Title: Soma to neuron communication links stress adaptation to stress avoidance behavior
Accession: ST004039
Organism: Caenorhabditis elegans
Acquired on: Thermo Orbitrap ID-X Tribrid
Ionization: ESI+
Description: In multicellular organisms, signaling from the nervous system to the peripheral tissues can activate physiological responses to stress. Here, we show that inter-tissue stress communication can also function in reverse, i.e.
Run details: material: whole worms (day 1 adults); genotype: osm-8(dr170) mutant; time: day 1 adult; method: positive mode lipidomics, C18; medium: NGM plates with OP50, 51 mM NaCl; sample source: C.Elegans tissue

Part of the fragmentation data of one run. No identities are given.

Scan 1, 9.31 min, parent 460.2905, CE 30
[51.8956   42 / 59.0603   49 / 88.1123   99 / 102.1277   88 / 119.0854   96 / 159.0662   100 / 306.1366   40 / 383.3148   64]

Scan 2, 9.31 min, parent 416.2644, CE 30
[53.0044   20 / 71.6160   21 / 88.1121   100 / 98.6178   23 / 199.4085   22 / 205.7451   25]

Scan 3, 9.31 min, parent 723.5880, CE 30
[147.9799   73 / 160.1489   69 / 340.3223   74 / 553.1677   79 / 678.4406   79 / 723.5915   100]

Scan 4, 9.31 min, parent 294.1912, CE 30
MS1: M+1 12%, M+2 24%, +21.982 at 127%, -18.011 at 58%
[52.1171   90 / 59.7784   92 / 64.5560   82 / 83.1328   97 / 147.4018   96 / 204.4700   100 / 248.1882   87]

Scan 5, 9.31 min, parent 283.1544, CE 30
[51.9388   79 / 65.6404   70 / 69.1351   71 / 85.5943   74 / 104.9921   100 / 156.3005   75 / 161.6094   77]

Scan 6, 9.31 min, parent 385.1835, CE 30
[58.0765   48 / 59.0602   68 / 88.1124   43 / 97.0650   62 / 109.0647   100 / 123.0416   54 / 264.9279   47]

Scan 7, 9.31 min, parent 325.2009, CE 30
[56.8190   87 / 91.1985   78 / 115.0298   98 / 123.0798   100 / 257.0701   80]

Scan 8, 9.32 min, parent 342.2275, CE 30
[57.8069   23 / 65.1068   24 / 88.1119   100 / 94.7193   27]

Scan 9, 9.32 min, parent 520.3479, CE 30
[88.1122   100 / 97.0645   68 / 196.0900   70 / 211.7928   70 / 263.7677   60 / 366.9103   63]

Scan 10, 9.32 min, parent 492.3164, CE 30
[59.0604   60 / 88.1120   59 / 102.1276   100 / 104.9626   31 / 108.9741   30 / 342.9422   31]

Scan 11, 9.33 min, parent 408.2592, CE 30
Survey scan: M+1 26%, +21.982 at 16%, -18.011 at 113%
[51.6409   80 / 97.0646   100 / 145.9367   79]

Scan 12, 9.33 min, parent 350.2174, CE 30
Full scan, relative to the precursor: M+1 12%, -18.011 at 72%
[65.0792   72 / 99.0437   100 / 207.1591   71 / 283.9335   84]

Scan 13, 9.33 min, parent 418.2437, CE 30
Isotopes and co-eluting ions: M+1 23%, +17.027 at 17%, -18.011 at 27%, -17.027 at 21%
[59.0603   56 / 67.7279   31 / 69.8113   35 / 72.4509   32 / 86.4887   31 / 88.1121   100 / 123.0816   35 / 123.3243   34]

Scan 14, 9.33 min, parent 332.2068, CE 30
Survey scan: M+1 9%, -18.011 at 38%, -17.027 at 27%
[52.0769   41 / 88.1121   100 / 100.0398   47 / 169.2037   41]

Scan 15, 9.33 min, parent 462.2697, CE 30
[54.9966   39 / 88.1121   100 / 102.1280   76 / 441.9304   38]

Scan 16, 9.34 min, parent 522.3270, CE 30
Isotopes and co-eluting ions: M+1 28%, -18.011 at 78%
[88.1121   93 / 123.0809   100 / 191.9778   76 / 338.1661   82 / 381.7125   76]

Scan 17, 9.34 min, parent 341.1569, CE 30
[53.9190   86 / 118.8662   100 / 177.0488   86 / 335.1657   86]

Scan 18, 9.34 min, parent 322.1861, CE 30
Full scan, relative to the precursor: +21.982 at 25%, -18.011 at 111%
[53.8754   90 / 62.1658   73 / 85.6939   92 / 100.9483   76 / 111.0806   92 / 172.3232   100]

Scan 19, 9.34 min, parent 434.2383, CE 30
[50.0762   27 / 74.0964   51 / 88.1118   100 / 96.9383   29]

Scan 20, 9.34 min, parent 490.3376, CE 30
[57.5492   27 / 57.5723   26 / 59.0603   41 / 83.3359   30 / 88.1121   100 / 145.7106   28 / 311.2950   35]

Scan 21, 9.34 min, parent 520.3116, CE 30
[70.0657   63 / 88.1120   100 / 92.8698   65 / 102.1276   79 / 231.8457   66 / 326.8359   71 / 366.9354   63 / 436.3772   66]

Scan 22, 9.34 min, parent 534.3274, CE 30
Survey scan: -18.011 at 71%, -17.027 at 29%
[59.0602   96 / 88.1116   100 / 279.9052   63 / 454.3641   61]

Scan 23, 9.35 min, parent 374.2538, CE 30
[52.0809   33 / 53.0336   42 / 74.0967   46 / 88.1119   100 / 101.0363   37 / 118.9682   36]

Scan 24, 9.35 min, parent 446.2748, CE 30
[88.1121   100 / 89.7867   41 / 137.6550   38 / 148.7234   42 / 160.4032   38 / 202.2284   40 / 437.9459   35]

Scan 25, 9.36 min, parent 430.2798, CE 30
[51.4945   28 / 59.0603   40 / 69.5246   26 / 70.5634   27 / 88.1121   100 / 98.1540   27 / 118.7179   27 / 174.6200   27 / 400.0370   29]

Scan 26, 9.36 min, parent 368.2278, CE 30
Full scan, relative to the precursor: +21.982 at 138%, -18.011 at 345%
[84.0814   79 / 84.9879   71 / 295.8101   74 / 307.2921   85 / 311.2952   100 / 362.1427   92]

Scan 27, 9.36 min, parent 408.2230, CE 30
[69.0696   54 / 95.0852   100 / 97.0646   48 / 99.0443   46 / 107.9222   45 / 109.1015   54 / 242.2419   39]

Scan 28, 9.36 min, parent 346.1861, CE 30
[82.1358   76 / 88.1122   100 / 90.2545   86 / 113.0597   95 / 137.5372   79 / 312.1146   88]

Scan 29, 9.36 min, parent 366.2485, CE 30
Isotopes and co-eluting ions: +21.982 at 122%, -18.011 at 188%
[76.6466   100 / 90.2535   83 / 93.9963   95 / 98.5739   98 / 108.8307   98 / 261.0799   91 / 310.1158   86]

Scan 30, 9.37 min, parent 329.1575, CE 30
[83.8119   97 / 214.8428   100]

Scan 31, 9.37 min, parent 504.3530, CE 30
[59.0604   41 / 88.1122   100 / 121.0273   30 / 200.9527   31 / 299.0840   33]

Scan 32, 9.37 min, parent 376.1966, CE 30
[88.1120   100 / 97.0643   72 / 99.0440   60 / 153.0779   55 / 205.0230   61 / 341.0057   56]

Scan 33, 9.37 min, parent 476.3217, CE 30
[88.1120   100 / 88.5439   34 / 109.4389   36 / 123.8705   34 / 182.5285   38]

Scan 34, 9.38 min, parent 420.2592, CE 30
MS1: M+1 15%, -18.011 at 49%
[59.0606   82 / 88.1117   56 / 97.0648   100 / 255.1559   53 / 363.9108   57]

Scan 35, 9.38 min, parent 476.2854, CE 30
[58.6985   63 / 74.0965   68 / 88.1118   100 / 104.4573   65 / 118.4377   76 / 143.8015   60 / 159.4505   60 / 427.9116   63]

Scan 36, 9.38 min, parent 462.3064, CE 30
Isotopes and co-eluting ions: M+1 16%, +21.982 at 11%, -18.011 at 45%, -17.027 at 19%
[83.9664   53 / 84.1119   51 / 88.1117   100 / 173.9732   46 / 428.4293   56]

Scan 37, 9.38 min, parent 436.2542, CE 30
[68.9163   11 / 74.0965   13 / 149.0233   100 / 167.0331   26]

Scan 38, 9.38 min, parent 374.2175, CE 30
[76.1547   41 / 80.2667   48 / 88.1123   100 / 134.8646   51 / 153.4686   41 / 230.6254   50]

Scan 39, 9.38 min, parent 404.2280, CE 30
[51.9381   51 / 88.1121   100 / 95.9605   45 / 301.8994   48]

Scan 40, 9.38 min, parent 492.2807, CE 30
[59.0606   35 / 70.9613   28 / 88.1119   51 / 102.1277   100 / 114.0702   34 / 273.7339   35 / 289.2576   33 / 365.3453   28]

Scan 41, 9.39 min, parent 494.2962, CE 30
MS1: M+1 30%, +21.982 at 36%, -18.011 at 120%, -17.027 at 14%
[131.1927   85 / 209.5168   100 / 224.2837   78]

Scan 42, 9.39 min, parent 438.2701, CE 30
[89.0596   100 / 153.8482   44 / 178.2139   42 / 199.2004   39 / 239.1493   63]

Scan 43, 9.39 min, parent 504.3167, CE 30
[88.1119   100 / 97.0650   50 / 102.1279   52 / 482.3831   43]

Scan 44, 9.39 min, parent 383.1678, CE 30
[364.3226   100]

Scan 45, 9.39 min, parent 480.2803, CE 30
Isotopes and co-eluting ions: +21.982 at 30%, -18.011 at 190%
[63.9888   79 / 80.1094   82 / 106.0185   97 / 274.8521   84 / 453.4254   100]

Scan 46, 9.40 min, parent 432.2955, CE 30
[88.1119   100 / 428.8140   22]

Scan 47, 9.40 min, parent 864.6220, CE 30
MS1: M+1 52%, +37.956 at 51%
[167.1669   5 / 184.0734   100 / 285.2837   6 / 424.8145   6 / 428.1023   7 / 684.2902   6 / 759.3074   7 / 806.5831   10]

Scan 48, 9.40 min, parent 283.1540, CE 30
[57.4421   96 / 116.0300   84 / 171.6016   86 / 178.4020   100]

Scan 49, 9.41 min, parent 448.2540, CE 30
[85.0069   16 / 88.1120   100 / 207.9056   20 / 342.3272   16]

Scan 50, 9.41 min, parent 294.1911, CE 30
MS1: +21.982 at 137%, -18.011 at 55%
[61.7164   81 / 64.1851   100 / 65.3641   93 / 67.3725   98 / 145.3308   83 / 249.5018   98]

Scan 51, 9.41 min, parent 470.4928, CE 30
[56.0681   26 / 59.0603   34 / 88.1122   34 / 100.8716   29 / 102.1279   30 / 145.9838   31 / 197.0576   27 / 356.8618   32 / 361.1320   28 / 369.3549   46 / 370.3592   100]

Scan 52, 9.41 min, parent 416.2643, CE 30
[88.1120   100 / 211.8261   35 / 367.2898   40]

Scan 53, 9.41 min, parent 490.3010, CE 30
[54.0427   35 / 88.1119   100 / 128.8448   35 / 311.2946   65]

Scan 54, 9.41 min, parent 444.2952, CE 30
[57.9773   33 / 88.1121   100 / 139.7487   38 / 331.1578   33]

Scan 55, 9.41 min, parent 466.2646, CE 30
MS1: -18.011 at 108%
[61.2981   80 / 67.5396   80 / 69.2251   80 / 194.0322   82 / 307.3796   95 / 370.2433   100]

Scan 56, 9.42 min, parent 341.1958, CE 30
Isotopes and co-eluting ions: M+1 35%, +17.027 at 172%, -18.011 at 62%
[110.8566   87 / 124.2460   95 / 161.4924   100 / 176.6736   86]

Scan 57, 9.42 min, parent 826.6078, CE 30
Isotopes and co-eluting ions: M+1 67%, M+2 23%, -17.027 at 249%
[184.0733   100 / 345.3987   5 / 697.6990   4 / 768.5558   7]

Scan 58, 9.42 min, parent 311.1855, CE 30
[64.4779   100 / 76.8624   81 / 85.5812   80 / 231.2669   95]

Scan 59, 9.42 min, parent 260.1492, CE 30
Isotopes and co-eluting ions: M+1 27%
[58.1013   78 / 96.7402   85 / 98.5845   100 / 149.7380   87 / 202.6147   85]

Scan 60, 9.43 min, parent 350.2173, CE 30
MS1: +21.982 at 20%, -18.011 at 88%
[52.1496   81 / 55.9408   82 / 62.2323   82 / 70.5556   86 / 71.4419   100 / 276.6561   85]

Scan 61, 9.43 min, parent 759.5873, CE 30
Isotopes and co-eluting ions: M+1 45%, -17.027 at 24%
[184.0737   52 / 185.0771   24 / 186.0773   15 / 187.8621   11 / 228.9739   13 / 570.5490   100]

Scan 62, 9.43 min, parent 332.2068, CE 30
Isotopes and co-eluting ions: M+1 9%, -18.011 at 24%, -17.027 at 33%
[50.3696   77 / 78.7506   82 / 86.6011   76 / 91.3411   79 / 104.9420   79 / 113.6475   85 / 144.1018   100 / 195.4276   82 / 209.5014   97 / 308.0879   81]

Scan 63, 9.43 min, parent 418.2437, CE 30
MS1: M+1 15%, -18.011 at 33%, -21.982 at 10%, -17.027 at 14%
[66.0594   33 / 83.0694   35 / 88.1122   100 / 148.8411   43]

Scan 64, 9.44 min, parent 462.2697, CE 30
[54.5233   40 / 79.2004   35 / 80.3752   36 / 88.1121   100 / 89.5575   33 / 113.0606   41 / 135.2961   44 / 221.5441   41 / 225.1731   41]

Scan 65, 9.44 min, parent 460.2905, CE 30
[52.9225   36 / 88.1120   51 / 119.0851   81 / 159.0650   100 / 161.0137   40 / 235.9809   39 / 302.9019   40 / 383.3187   50]

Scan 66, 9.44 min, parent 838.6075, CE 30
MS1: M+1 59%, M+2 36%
[144.0332   3 / 184.0732   100 / 185.0769   3 / 268.9382   3 / 519.7413   3 / 655.5300   5 / 780.5537   4]

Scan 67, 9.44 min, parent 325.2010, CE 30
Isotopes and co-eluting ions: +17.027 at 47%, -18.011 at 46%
[66.5171   100 / 111.6737   76 / 120.2656   74 / 122.8146   84 / 151.4351   93 / 164.6277   92 / 319.5769   93]

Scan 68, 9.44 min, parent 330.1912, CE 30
[59.8919   71 / 109.9016   85 / 243.9731   100 / 263.7108   80]

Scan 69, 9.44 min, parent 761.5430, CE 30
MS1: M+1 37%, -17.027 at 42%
[303.0431   61 / 323.7553   70 / 575.5059   100 / 601.2792   67]

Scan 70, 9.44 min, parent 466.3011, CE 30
[90.5928   100 / 101.2950   88 / 110.8788   85 / 111.6653   78 / 157.2413   86]

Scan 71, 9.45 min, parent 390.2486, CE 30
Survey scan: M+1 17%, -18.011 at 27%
[57.0700   15 / 88.1123   12 / 149.0230   100 / 270.9571   10]

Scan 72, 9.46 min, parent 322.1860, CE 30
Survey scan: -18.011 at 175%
[136.0509   96 / 189.8497   86 / 246.0276   100 / 310.9500   92]

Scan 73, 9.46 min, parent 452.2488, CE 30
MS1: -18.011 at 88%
[62.9605   72 / 89.0598   94 / 114.8790   74 / 133.0862   84 / 273.8878   81 / 440.0575   100]

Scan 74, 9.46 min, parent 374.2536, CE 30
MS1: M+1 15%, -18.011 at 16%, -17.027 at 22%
[69.8823   49 / 88.1118   100 / 97.0650   51 / 140.0269   48]
